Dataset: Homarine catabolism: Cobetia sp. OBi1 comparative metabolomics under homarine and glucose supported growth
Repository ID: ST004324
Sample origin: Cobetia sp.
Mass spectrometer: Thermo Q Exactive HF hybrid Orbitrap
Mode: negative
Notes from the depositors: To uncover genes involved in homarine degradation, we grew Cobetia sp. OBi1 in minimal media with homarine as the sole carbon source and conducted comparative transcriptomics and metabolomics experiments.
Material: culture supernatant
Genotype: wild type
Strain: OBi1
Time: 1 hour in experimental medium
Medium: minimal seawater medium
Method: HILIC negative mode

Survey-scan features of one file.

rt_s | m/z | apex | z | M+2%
910 | 107.024 | 3.9e5 | - | -
910 | 133.051 | 3.7e5 | - | -
910 | 107.043 | 3.6e5 | - | -
910 | 150.067 | 3.5e5 | - | -
910 | 95.024 | 3.4e5 | - | -
910 | 162.067 | 3.3e5 | - | -
910 | 123.055 | 3.2e5 | 1 | -
910 | 108.019 | 3.1e5 | - | -
910 | 186.078 | 3.0e5 | - | -
910 | 147.067 | 3.0e5 | - | -
910 | 65.997 | 3.0e5 | - | -
910 | 93.008 | 2.9e5 | - | -
910 | 90.009 | 2.9e5 | - | -
910 | 124.051 | 2.8e5 | - | -
910 | 110.035 | 2.8e5 | - | -
910 | 111.055 | 2.8e5 | - | -
910 | 97.040 | 2.6e5 | - | -
910 | 138.067 | 2.4e5 | - | -
910 | 202.073 | 2.3e5 | - | -
910 | 121.040 | 2.3e5 | - | -
910 | 160.051 | 2.1e5 | - | -
910 | 177.078 | 2.0e5 | - | -
910 | 67.029 | 2.0e5 | - | -
910 | 164.046 | 1.8e5 | - | -
910 | 116.025 | 1.7e5 | - | -
910 | 137.035 | 1.6e5 | - | -
910 | 198.078 | 1.6e5 | - | -
910 | 119.024 | 1.4e5 | - | -
910 | 203.094 | 1.4e5 | - | -
910 | 69.008 | 1.4e5 | - | -
910 | 184.063 | 1.2e5 | - | -
910 | 225.089 | 1.2e5 | - | -
910 | 123.019 | 1.2e5 | - | -
910 | 160.062 | 1.2e5 | - | -
910 | 94.029 | 1.2e5 | - | -
910 | 150.030 | 1.1e5 | - | -
910 | 140.046 | 1.1e5 | - | -
910 | 210.079 | 1.1e5 | - | -
910 | 185.083 | 1.1e5 | - | -
910 | 139.051 | 1.1e5 | - | -
910 | 183.067 | 1.1e5 | - | -
910 | 76.003 | 9.9e4 | - | -
910 | 108.056 | 9.9e4 | - | -
910 | 120.019 | 9.5e4 | - | -
910 | 84.019 | 9.4e4 | - | -
910 | 135.030 | 9.3e4 | - | -
910 | 188.057 | 9.2e4 | - | -
910 | 200.057 | 8.6e4 | - | -
910 | 227.139 | 8.3e4 | - | -
910 | 191.057 | 7.5e4 | - | -
911 | 98.024 | 2.4e5 | - | -
911 | 111.019 | 1.6e5 | - | -
911 | 125.035 | 1.6e5 | - | -
911 | 61.017 | 9.3e4 | - | -
911 | 152.035 | 7.1e4 | - | -
911 | 72.992 | 6.9e4 | - | -
912 | 178.062 | 7.8e4 | - | -
912 | 200.094 | 7.3e4 | - | -
912 | 255.100 | 6.7e4 | - | -
912 | 138.941 | 5.1e4 | - | -
912 | 188.094 | 4.9e4 | - | -
913 | 173.046 | 1.4e5 | - | -
913 | 216.089 | 1.3e5 | - | -
913 | 212.018 | 8.9e4 | - | -
913 | 116.034 | 4.8e4 | - | -
914 | 339.201 | 6.1e4 | - | -
915 | 95.979 | 3.0e5 | - | -
915 | 144.056 | 1.7e5 | - | -
915 | 196.063 | 8.3e4 | - | -
915 | 358.881 | 7.1e4 | - | -
915 | 215.068 | 6.6e4 | - | -
916 | 186.933 | 7.6e4 | - | -
917 | 157.011 | 1.6e5 | - | -
918 | 143.071 | 7.5e4 | - | -
921 | 82.029 | 4.7e5 | - | -
921 | 66.009 | 4.2e5 | - | -
921 | 166.062 | 1.3e5 | - | -
921 | 164.082 | 1.2e5 | - | -
921 | 140.046 | 1.2e5 | - | -
921 | 127.050 | 1.0e5 | - | -
921 | 165.078 | 1.0e5 | - | -
921 | 104.024 | 9.8e4 | - | -
921 | 138.030 | 9.5e4 | - | -
921 | 110.043 | 9.4e4 | - | -
921 | 161.083 | 9.1e4 | - | -
921 | 146.055 | 6.4e4 | - | -
921 | 173.957 | 5.1e4 | - | -
924 | 61.027 | 8.8e4 | - | -
924 | 102.055 | 8.6e4 | - | -
924 | 82.960 | 8.1e4 | - | -
924 | 112.985 | 5.9e4 | - | -
925 | 61.001 | 3.1e5 | - | -
925 | 158.934 | 6.1e4 | - | -
925 | 197.958 | 5.7e4 | - | -
926 | 188.939 | 9.7e4 | - | -
926 | 210.079 | 9.4e4 | - | -
926 | 89.013 | 8.4e4 | - | -
926 | 283.630 | 7.6e4 | - | -
926 | 196.063 | 7.2e4 | - | -
926 | 185.010 | 6.7e4 | - | -
926 | 205.073 | 6.3e4 | - | -
926 | 76.990 | 5.8e4 | - | -
927 | 159.067 | 4.2e5 | - | -
927 | 138.067 | 2.0e5 | - | -
927 | 146.072 | 1.8e5 | - | -
927 | 187.062 | 1.8e5 | - | -
927 | 172.062 | 1.7e5 | - | -
927 | 133.059 | 1.4e5 | - | -
927 | 201.078 | 1.2e5 | - | -
927 | 133.040 | 1.1e5 | - | -
927 | 98.035 | 1.0e5 | - | -
927 | 158.046 | 9.9e4 | - | -
927 | 191.093 | 9.3e4 | - | -
927 | 200.094 | 9.1e4 | - | -
927 | 225.089 | 9.0e4 | - | -
927 | 119.061 | 8.5e4 | - | -
927 | 183.067 | 8.3e4 | - | -
927 | 193.073 | 8.0e4 | - | -
927 | 111.936 | 7.7e4 | - | -
927 | 107.037 | 7.7e4 | - | -
927 | 200.058 | 7.4e4 | - | -
927 | 101.035 | 6.6e4 | - | -
928 | 212.132 | 1.1e5 | - | -
928 | 166.957 | 8.9e4 | - | -
928 | 215.083 | 6.0e4 | - | -
929 | 198.954 | 1.7e5 | - | -
929 | 235.122 | 9.5e4 | - | -
929 | 93.019 | 9.1e4 | - | -
930 | 227.141 | 7.4e4 | - | -
930 | 195.906 | 5.5e4 | - | -
930 | 186.933 | 5.4e4 | - | -
931 | 172.970 | 6.9e4 | - | -
931 | 99.008 | 5.3e4 | - | -
931 | 139.975 | 5.1e4 | - | -
933 | 117.091 | 6.0e4 | - | -
934 | 61.003 | 1.1e5 | - | -
934 | 212.017 | 9.8e4 | - | -
934 | 204.089 | 5.8e4 | - | -
935 | 94.992 | 3.7e5 | - | -
935 | 71.013 | 7.2e4 | - | -
936 | 66.009 | 3.2e5 | - | -
936 | 152.046 | 1.1e5 | - | -
936 | 191.093 | 8.0e4 | - | -
936 | 135.035 | 7.1e4 | - | -
936 | 140.046 | 5.8e4 | - | -
936 | 131.036 | 3.6e5 | - | -
936 | 206.163 | 8.3e4 | - | -
936 | 293.177 | 8.2e4 | - | -
936 | 89.013 | 7.6e4 | - | -
936 | 123.993 | 5.0e4 | - | -
938 | 160.051 | 1.1e5 | - | -
939 | 246.930 | 5.0e4 | - | -
940 | 61.027 | 7.5e4 | - | -
940 | 133.059 | 6.4e4 | - | -
940 | 93.019 | 6.1e4 | - | -
941 | 121.044 | 8.1e4 | - | -
941 | 249.970 | 6.9e4 | - | -
941 | 99.008 | 5.4e4 | - | -
942 | 215.082 | 5.0e4 | - | -
943 | 76.990 | 6.1e4 | - | -
946 | 224.930 | 6.6e4 | - | -
946 | 135.035 | 6.2e4 | - | -
946 | 227.202 | 5.6e4 | - | -
946 | 124.062 | 5.1e4 | - | -
947 | 66.009 | 4.3e5 | - | -
947 | 122.035 | 3.6e5 | - | -
947 | 108.019 | 2.6e5 | - | -
947 | 195.906 | 7.1e4 | - | -
947 | 135.067 | 6.3e4 | - | -
947 | 336.899 | 5.9e4 | - | -
947 | 110.024 | 5.0e4 | - | -
948 | 185.010 | 9.1e4 | - | -
948 | 143.071 | 5.7e4 | - | -
949 | 214.080 | 4.7e5 | 1 | 17
949 | 237.125 | 8.3e4 | - | -
950 | 92.050 | 3.0e5 | - | -
951 | 61.036 | 7.9e4 | - | -
951 | 339.201 | 6.5e4 | - | -
952 | 124.039 | 5.3e4 | - | -
953 | 250.948 | 7.2e4 | - | -
954 | 118.040 | 3.3e5 | - | -
954 | 175.062 | 2.6e5 | - | -
954 | 146.035 | 1.4e5 | - | -
954 | 202.074 | 1.1e5 | - | -
954 | 89.013 | 8.4e4 | - | -
954 | 133.059 | 8.3e4 | - | -
954 | 110.024 | 7.3e4 | - | -
954 | 225.090 | 7.0e4 | - | -
954 | 110.043 | 6.8e4 | - | -
954 | 283.630 | 6.6e4 | - | -
954 | 114.934 | 6.0e4 | - | -
955 | 262.908 | 7.2e4 | - | -
955 | 96.984 | 5.1e4 | - | -
956 | 276.932 | 8.4e4 | - | -
957 | 131.036 | 4.5e5 | - | -
957 | 122.035 | 4.0e5 | - | -
957 | 66.009 | 4.0e5 | - | -
957 | 92.050 | 2.8e5 | - | -
957 | 107.024 | 2.8e5 | - | -
957 | 90.009 | 2.4e5 | - | -
957 | 191.057 | 1.1e5 | - | -
957 | 178.062 | 8.2e4 | - | -
957 | 185.083 | 6.7e4 | - | -
962 | 206.163 | 5.9e4 | - | -
963 | 94.992 | 4.0e5 | - | -
963 | 101.023 | 1.9e5 | - | -
963 | 209.009 | 1.6e5 | - | -
963 | 146.072 | 1.4e5 | - | -
963 | 216.089 | 1.3e5 | - | -
963 | 184.063 | 9.3e4 | - | -
963 | 164.082 | 8.4e4 | - | -
963 | 100.003 | 8.2e4 | - | -
963 | 193.073 | 8.0e4 | - | -
963 | 210.079 | 7.3e4 | - | -
963 | 165.078 | 6.8e4 | - | -
963 | 174.067 | 6.4e4 | - | -
963 | 61.004 | 6.1e4 | - | -
963 | 272.884 | 4.8e4 | - | -
964 | 122.035 | 3.6e5 | - | -
965 | 95.024 | 2.2e5 | - | -
965 | 117.928 | 1.1e5 | - | -
965 | 133.040 | 1.1e5 | - | -
965 | 156.996 | 8.9e4 | - | -
965 | 249.970 | 8.2e4 | - | -
965 | 108.056 | 8.0e4 | - | -
965 | 215.083 | 5.3e4 | - | -
965 | 201.078 | 5.3e4 | - | -
965 | 127.014 | 4.9e4 | - | -
966 | 164.046 | 9.3e4 | - | -
966 | 102.055 | 8.3e4 | - | -
966 | 121.043 | 5.8e4 | - | -
966 | 174.078 | 4.9e4 | - | -
967 | 99.008 | 5.2e4 | - | -
968 | 172.970 | 6.3e4 | - | -
968 | 198.023 | 5.5e4 | - | -
969 | 61.009 | 1.3e5 | - | -
969 | 161.083 | 7.9e4 | - | -
970 | 157.011 | 1.7e5 | - | -
970 | 150.030 | 6.6e4 | - | -
972 | 94.992 | 4.1e5 | - | -
972 | 76.987 | 1.3e5 | - | -
972 | 76.003 | 1.1e5 | - | -
972 | 166.062 | 1.1e5 | - | -
972 | 148.961 | 9.7e4 | - | -
972 | 140.046 | 9.6e4 | - | -
972 | 165.078 | 6.9e4 | - | -
972 | 112.039 | 6.0e4 | - | -
972 | 339.200 | 6.0e4 | - | -
972 | 110.024 | 4.9e4 | - | -
972 | 280.905 | 5.1e4 | - | -
973 | 65.997 | 2.4e5 | - | -
973 | 177.078 | 1.7e5 | - | -
973 | 104.024 | 7.1e4 | - | -
973 | 107.037 | 6.8e4 | - | -
974 | 82.029 | 4.1e5 | - | -
974 | 122.035 | 3.9e5 | - | -
974 | 152.046 | 1.1e5 | - | -
974 | 98.035 | 9.8e4 | - | -
974 | 127.050 | 8.7e4 | - | -
974 | 94.004 | 6.9e4 | - | -
974 | 210.079 | 6.2e4 | - | -
974 | 178.062 | 5.3e4 | - | -
975 | 262.908 | 8.2e4 | - | -
975 | 76.990 | 6.5e4 | - | -
975 | 206.163 | 6.0e4 | - | -
976 | 157.011 | 1.5e5 | - | -
976 | 61.003 | 7.9e4 | - | -
976 | 71.013 | 6.2e4 | - | -
976 | 228.051 | 5.6e4 | - | -
976 | 173.957 | 5.1e4 | - | -
977 | 227.136 | 9.3e4 | - | -
977 | 82.960 | 7.1e4 | - | -
977 | 75.993 | 5.2e4 | - | -
978 | 135.056 | 6.0e4 | - | -
978 | 108.039 | 5.6e4 | - | -
979 | 110.043 | 7.0e4 | - | -
979 | 135.067 | 5.3e4 | - | -
983 | 124.040 | 5.6e4 | - | -
984 | 202.073 | 1.1e5 | - | -
984 | 185.083 | 8.1e4 | - | -
985 | 135.030 | 6.7e4 | - | -
985 | 160.062 | 5.1e4 | - | -
986 | 99.008 | 8.2e4 | - | -
986 | 239.088 | 5.8e4 | - | -
989 | 94.992 | 4.8e5 | - | -
989 | 61.036 | 9.8e4 | - | -
989 | 188.954 | 6.1e4 | - | -
989 | 121.044 | 6.1e4 | - | -
990 | 61.001 | 3.4e5 | - | -
991 | 139.937 | 1.6e5 | - | -
991 | 146.024 | 8.3e4 | - | -
991 | 141.000 | 2.8e5 | - | -
991 | 61.009 | 1.2e5 | - | -
991 | 61.027 | 9.4e4 | - | -
991 | 159.011 | 9.1e4 | - | -
991 | 117.091 | 6.3e4 | - | -
991 | 152.046 | 6.0e4 | - | -
992 | 92.050 | 3.1e5 | - | -
992 | 135.056 | 8.9e4 | - | -
992 | 138.940 | 7.5e4 | - | -
992 | 172.970 | 6.8e4 | - | -
992 | 93.019 | 5.1e4 | - | -
992 | 158.047 | 4.8e4 | - | -
993 | 135.035 | 6.8e4 | - | -
993 | 276.932 | 5.6e4 | - | -
994 | 290.903 | 6.1e4 | - | -
994 | 68.024 | 6.1e4 | - | -
995 | 199.170 | 1.0e5 | - | -
995 | 111.937 | 9.8e4 | - | -
995 | 406.903 | 8.5e4 | - | -
995 | 293.177 | 7.3e4 | - | -
997 | 109.941 | 2.5e5 | - | -
997 | 184.938 | 2.5e5 | - | -
997 | 224.930 | 8.6e4 | - | -
997 | 138.030 | 6.2e4 | - | -
998 | 227.137 | 9.3e4 | - | -
998 | 143.071 | 6.9e4 | - | -
999 | 184.063 | 1.1e5 | - | -
999 | 212.018 | 9.2e4 | - | -
999 | 203.093 | 5.3e4 | - | -
1000 | 186.933 | 1.3e5 | - | -
1000 | 69.008 | 9.0e4 | - | -
1000 | 110.043 | 6.4e4 | - | -
1000 | 140.046 | 5.9e4 | - | -
1000 | 96.984 | 5.2e4 | - | -
1001 | 290.903 | 8.3e4 | - | -
1002 | 174.067 | 9.9e4 | - | -
1002 | 150.030 | 7.8e4 | - | -
1002 | 139.051 | 7.4e4 | - | -
1002 | 119.061 | 7.1e4 | - | -
1002 | 165.041 | 6.3e4 | - | -
1002 | 72.992 | 6.1e4 | - | -
1002 | 117.091 | 5.6e4 | - | -
1004 | 198.023 | 6.2e4 | - | -
1004 | 185.010 | 5.3e4 | - | -
1004 | 154.959 | 4.8e4 | - | -
1008 | 115.076 | 2.6e5 | - | -
1008 | 196.976 | 9.7e4 | - | -
1009 | 61.027 | 7.8e4 | - | -
1009 | 228.051 | 4.9e4 | - | -
1010 | 201.078 | 1.0e5 | - | -
1010 | 108.039 | 9.7e4 | - | -
1010 | 120.019 | 9.2e4 | - | -
1010 | 61.036 | 7.7e4 | - | -
1010 | 107.037 | 7.5e4 | - | -
1010 | 227.133 | 7.5e4 | - | -
1010 | 158.035 | 7.1e4 | - | -
1011 | 325.185 | 9.4e4 | - | -
1011 | 256.891 | 6.8e4 | - | -
1012 | 235.122 | 9.6e4 | - | -
1012 | 82.960 | 8.0e4 | - | -
1013 | 160.051 | 1.4e5 | - | -
1013 | 320.896 | 7.3e4 | - | -
1013 | 154.959 | 5.3e4 | - | -
1014 | 118.040 | 3.7e5 | - | -
1014 | 150.067 | 3.7e5 | - | -
1014 | 130.040 | 3.4e5 | - | -
1014 | 133.051 | 3.3e5 | - | -
1014 | 107.024 | 3.1e5 | - | -
1014 | 157.051 | 3.0e5 | - | -
1014 | 90.009 | 2.4e5 | - | -
1014 | 93.008 | 2.0e5 | - | -
1014 | 187.062 | 1.7e5 | - | -
1014 | 116.025 | 1.7e5 | - | -
1014 | 198.078 | 1.7e5 | - | -
1014 | 172.062 | 1.6e5 | - | -
1014 | 190.073 | 1.5e5 | - | -
1014 | 119.024 | 1.4e5 | - | -
1014 | 144.056 | 1.4e5 | - | -
1014 | 89.013 | 1.3e5 | - | -
1014 | 133.040 | 1.2e5 | - | -
1014 | 228.089 | 9.4e4 | - | -
1014 | 185.083 | 8.6e4 | - | -
1014 | 243.100 | 7.5e4 | - | -
1014 | 123.019 | 6.7e4 | - | -
1014 | 119.061 | 6.6e4 | - | -
1014 | 135.035 | 4.9e4 | - | -
1015 | 66.009 | 4.0e5 | - | -
1015 | 108.019 | 3.0e5 | - | -
1015 | 149.046 | 2.8e5 | - | -
1015 | 65.997 | 2.6e5 | - | -
1015 | 111.019 | 2.0e5 | - | -
1015 | 161.046 | 1.8e5 | - | -
1015 | 166.062 | 1.5e5 | - | -
1015 | 69.008 | 1.5e5 | - | -
1015 | 84.019 | 1.2e5 | - | -
1015 | 152.046 | 1.1e5 | - | -
1015 | 72.992 | 1.1e5 | - | -
1015 | 140.046 | 1.1e5 | - | -
1015 | 139.051 | 1.0e5 | - | -
1015 | 178.062 | 9.9e4 | - | -
1015 | 188.058 | 9.7e4 | - | -
1015 | 150.030 | 9.7e4 | - | -
1015 | 135.030 | 9.5e4 | - | -
1015 | 138.030 | 8.4e4 | - | -
1015 | 164.082 | 8.4e4 | - | -
1015 | 96.984 | 6.1e4 | - | -
1015 | 165.041 | 5.1e4 | - | -
1016 | 188.954 | 4.9e4 | - | -
1017 | 185.011 | 7.7e4 | - | -
